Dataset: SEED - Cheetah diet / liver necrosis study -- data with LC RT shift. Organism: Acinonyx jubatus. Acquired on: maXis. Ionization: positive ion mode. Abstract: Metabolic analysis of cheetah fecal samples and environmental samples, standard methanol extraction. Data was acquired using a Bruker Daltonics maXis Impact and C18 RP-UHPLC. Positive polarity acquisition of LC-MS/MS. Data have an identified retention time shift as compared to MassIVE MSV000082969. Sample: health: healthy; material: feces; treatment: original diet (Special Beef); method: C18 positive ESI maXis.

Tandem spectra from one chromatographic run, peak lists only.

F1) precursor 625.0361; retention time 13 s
# strong
622.0289
# medium
477.9913 / 540.0072 / 623.0309
# weak
558.0174

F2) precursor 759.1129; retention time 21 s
# strong
121.0647 / 622.0280
# medium
138.0916 / 623.0331
# weak
122.0691

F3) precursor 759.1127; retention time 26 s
# strong
121.0650 / 622.0283
# medium
138.0918 / 623.0305

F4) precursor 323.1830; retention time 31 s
# strong
127.0862
# medium
84.0821 / 110.0749 / 128.0862 / 132.0826 / 136.1145 / 150.0560 / 176.0707 / 179.1177 / 205.0597 / 219.0741 / 264.1312 / 292.0388
# weak
128.0671 / 148.1153 / 158.0597 / 158.0902 / 164.9611 / 167.1188 / 201.1349 / 238.1567 / 305.1177

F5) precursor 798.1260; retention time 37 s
# strong
160.0762 / 177.1025
# medium
132.0810 / 159.0954 / 161.0768 / 178.1044 / 622.0246
# weak
623.0333

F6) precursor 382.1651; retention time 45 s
# strong
184.0286 / 202.0392 / 220.0508
# medium
84.9603 / 138.0235 / 156.0349 / 174.0452 / 185.0309 / 203.0445 / 283.0974 / 301.1074
# weak
192.0559 / 255.1017

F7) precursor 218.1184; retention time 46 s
# strong
122.0583 / 137.0602 / 146.0644 / 156.0345 / 174.0431
# medium
100.0743 / 119.0494 / 128.0545 / 138.0237 / 172.0050 / 192.0539
# weak
82.0684 / 97.0070 / 105.0707 / 132.0438 / 139.0232 / 140.0688 / 157.0370 / 162.0491 / 176.9828 / 180.0600

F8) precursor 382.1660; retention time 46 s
# strong
184.0287 / 202.0393 / 220.0486
# medium
84.9604 / 138.0229 / 156.0334 / 174.0451 / 185.0314 / 203.0429 / 283.0956
# weak
301.1057

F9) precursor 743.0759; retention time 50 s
# strong
644.0098
# medium
122.0592 / 645.0173
# weak
622.0401

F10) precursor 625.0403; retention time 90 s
# strong
622.0294
# medium
540.0062 / 623.0326
# weak
477.9903 / 558.0182

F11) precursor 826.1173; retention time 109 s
# strong
188.0704 / 622.0305
# medium
205.0977 / 623.0344

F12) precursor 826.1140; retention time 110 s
# strong
188.0708 / 622.0280
# medium
205.0957 / 623.0308
# weak
189.0743

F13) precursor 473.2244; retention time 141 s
# strong
195.0771 / 223.0719
# medium
116.0710 / 196.0807 / 224.0749 / 294.1445 / 322.1398
# weak
232.1452

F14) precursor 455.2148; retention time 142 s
# strong
195.0772 / 223.0715
# medium
116.0707 / 196.0829 / 224.0755 / 294.1453
# weak
132.0652 / 133.0755 / 136.0754 / 161.0715 / 166.0536 / 167.0849 / 322.1396

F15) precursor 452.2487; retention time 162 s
# strong
195.0768 / 223.0715
# medium
116.0711 / 224.0752 / 294.1448 / 322.1392
# weak
122.0608 / 161.0722 / 196.0780 / 230.1148

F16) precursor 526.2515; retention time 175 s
# strong
266.1145 / 294.1092 / 295.1121
# medium
70.0670 / 116.0710 / 120.0450 / 129.1043 / 130.0849 / 136.0633 / 164.0569 / 173.0911 / 237.0869 / 238.1193 / 248.1028 / 267.1161 / 347.1734 / 365.1844 / 366.1841 / 393.1766
# weak
101.0706 / 127.0863 / 141.1010 / 143.0808 / 147.0748 / 147.1139 / 187.1092 / 209.0946 / 284.1216

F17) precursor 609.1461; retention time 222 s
# strong
145.0293 / 177.0550
# medium
178.0568 / 181.0499 / 207.0649
# weak
86.0958 / 117.0335 / 120.0802 / 146.0343 / 173.0945 / 175.0405 / 179.0616 / 182.0505 / 229.1543

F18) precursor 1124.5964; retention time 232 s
# strong
215.1411 / 425.2774 / 683.3036 / 684.3054 / 700.3276 / 701.3281 / 910.4653 / 1124.5928
# medium
173.0909 / 183.1506 / 189.0899 / 214.1233 / 216.1431 / 426.2827 / 487.2096 / 524.3446 / 567.2092 / 584.2332 / 601.2615 / 655.2958 / 665.2917 / 666.2894 / 672.3260 / 682.3213 / 685.3079 / 702.3367 / 893.4339 / 911.4744

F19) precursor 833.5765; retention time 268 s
# strong
353.2480 / 354.2521 / 355.2640 / 371.2587 / 373.2747 / 431.2785
# medium
335.2392 / 337.2547 / 356.2681 / 369.2439 / 372.2631 / 374.2780 / 387.2525 / 389.2701 / 405.2625
# weak
157.1027 / 325.2188 / 351.2332 / 370.2458 / 391.2859 / 423.2739

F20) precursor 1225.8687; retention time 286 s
# strong
355.2643 / 373.2746 / 374.2782
# medium
356.2676 / 391.2848 / 392.2880 / 799.5711 / 817.5813 / 818.5858
# weak
337.2535 / 357.2708 / 375.2815

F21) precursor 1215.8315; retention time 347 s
# strong
823.5396 / 824.5421
# medium
821.5233 / 825.5454
# weak
822.5276 / 826.5470

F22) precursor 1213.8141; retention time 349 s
# strong
435.2498 / 819.5080 / 820.5126 / 821.5143
# medium
436.2520 / 822.5206 / 825.5237 / 826.5309
# weak
429.2391 / 823.5031 / 837.5166 / 838.5256 / 1210.7905

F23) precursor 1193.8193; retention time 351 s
# strong
413.2675 / 414.2711
# medium
803.5424 / 804.5458
# weak
415.2736

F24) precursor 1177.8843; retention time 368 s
# strong
357.2800 / 358.2831 / 375.2901
# medium
339.2692 / 376.2933 / 785.5924 / 786.5958
# weak
359.2862 / 393.3002 / 767.5825 / 787.5994

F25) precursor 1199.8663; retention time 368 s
# strong
415.2830 / 416.2864
# medium
433.2935 / 807.5744 / 808.5778
# weak
417.2896

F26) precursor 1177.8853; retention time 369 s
# strong
357.2800 / 358.2831 / 375.2902
# medium
339.2691 / 359.2861 / 376.2936 / 785.5928 / 786.5963
# weak
340.2725 / 393.3007 / 767.5824 / 787.5999

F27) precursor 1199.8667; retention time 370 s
# strong
415.2830 / 416.2867
# medium
413.2675 / 433.2935 / 807.5745 / 808.5771
# weak
417.2896

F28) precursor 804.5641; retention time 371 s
# strong
357.2799 / 413.2671 / 415.2828
# medium
358.2834 / 414.2705 / 416.2863 / 433.2935
# weak
608.9225

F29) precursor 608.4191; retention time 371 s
# strong
357.2800 / 358.2833 / 429.2323 / 431.2465 / 447.2431 / 449.2570
# medium
247.1689 / 355.2622 / 402.2630 / 410.2585 / 411.2692 / 413.2354 / 430.2346 / 432.2511 / 448.2461 / 450.2628 / 465.2518 / 467.2694
# weak
149.1351 / 161.1346 / 163.1476 / 195.1401 / 261.1865 / 275.2034 / 339.2705 / 359.2891 / 401.2509 / 410.7576

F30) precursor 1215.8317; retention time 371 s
# strong
821.5240 / 822.5264 / 823.5390 / 824.5419
# medium
431.2550 / 447.2418 / 819.5101 / 825.5424 / 827.5398
# weak
429.2368 / 435.2493 / 626.3843 / 626.8860 / 627.3914 / 820.5094 / 826.5477 / 829.5553

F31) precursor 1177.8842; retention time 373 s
# strong
357.2785 / 358.2849
# medium
339.2717 / 359.2859 / 375.2872 / 785.5945
# weak
376.2945 / 786.5961

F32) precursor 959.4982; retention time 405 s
# strong
959.4980
# weak
169.0518

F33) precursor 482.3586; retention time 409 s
# strong
86.0980 / 104.1077 / 124.9994 / 181.0265 / 184.0726 / 240.0981 / 480.3465
# medium
165.0899 / 166.0621 / 185.0793 / 241.1063 / 308.2920 / 482.3599
# weak
186.0804

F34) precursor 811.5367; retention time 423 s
# strong
811.5414
# weak
133.0886 / 134.0895 / 177.1100

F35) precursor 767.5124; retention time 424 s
# strong
767.5126
# weak
301.1416

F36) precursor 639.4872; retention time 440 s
# strong
321.2120 / 339.2231 / 357.2319 / 358.2345 / 375.2427
# medium
322.2145 / 340.2240 / 345.2415 / 376.2468 / 639.4890

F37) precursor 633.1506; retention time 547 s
# strong
633.1489
# medium
225.0603 / 284.8218 / 285.0121 / 355.0727 / 357.0704 / 362.0272
# weak
209.0768 / 224.0679 / 299.0554 / 301.0642 / 356.0666 / 360.0267 / 630.3148 / 631.2820

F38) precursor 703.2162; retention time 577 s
# strong
207.0333 / 223.0648 / 225.0435 / 341.0134 / 342.7737 / 355.0717 / 356.0695 / 357.0761 / 359.0266 / 369.7885 / 371.1054 / 429.0970 / 701.3882
# medium
184.8872 / 285.0110 / 299.0561 / 300.0607

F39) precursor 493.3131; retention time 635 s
# strong
493.3155
# medium
109.0650 / 123.0446 / 179.0699 / 197.0757 / 289.7905 / 318.7901 / 319.7929 / 336.8028 / 363.7876 / 408.7873 / 426.8089 / 437.2162 / 491.2521 / 491.2980
# weak
191.0706 / 191.1047 / 381.8014

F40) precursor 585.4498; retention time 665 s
# strong
585.4473
# medium
123.0410 / 177.0892 / 311.1589 / 529.3869 / 582.3654 / 583.3738
# weak
158.9606 / 181.0482 / 195.1031 / 197.0764 / 251.0968 / 253.1037 / 253.1419 / 267.1135 / 301.1353 / 321.1414 / 359.2224 / 583.4360

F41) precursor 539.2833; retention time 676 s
# strong
537.3392
# medium
123.0443 / 132.9882 / 158.9619 / 162.0971 / 179.0719 / 181.0839 / 193.0854 / 195.0979 / 197.0771 / 221.1156 / 233.1123 / 237.1111 / 249.1094 / 251.0937 / 253.1092 / 263.1266 / 265.1061 / 282.2787 / 295.1241 / 339.1489 / 537.2531
# weak
137.0555 / 177.0902 / 249.1502 / 277.1840 / 337.1603

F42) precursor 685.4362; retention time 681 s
# strong
685.4360

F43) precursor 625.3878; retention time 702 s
# strong
622.0303 / 623.0315 / 625.3939
# medium
90.9779 / 158.9641 / 216.9223 / 226.9538 / 393.9738 / 477.9944 / 540.0057 / 558.0119
# weak
123.0407 / 197.0831 / 223.0937 / 251.1251 / 331.9553 / 475.9990 / 541.0017 / 622.4165 / 623.3735

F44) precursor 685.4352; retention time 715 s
# strong
685.4344
# medium
90.9768 / 123.0414 / 158.9652 / 181.0854 / 226.9500 / 267.1218 / 683.6296
# weak
107.9635 / 140.0676 / 175.9538 / 203.0670 / 216.9257 / 218.9215 / 231.0590 / 235.1353 / 243.9415 / 251.1278 / 379.1689 / 683.3109 / 683.3804

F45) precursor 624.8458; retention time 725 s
# strong
622.0297
# medium
216.9233 / 226.9525 / 540.0067 / 623.0330
# weak
158.9646 / 477.9901

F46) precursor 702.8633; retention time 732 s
# strong
158.9655 / 226.9522
# medium
90.9767 / 227.9550 / 362.9259
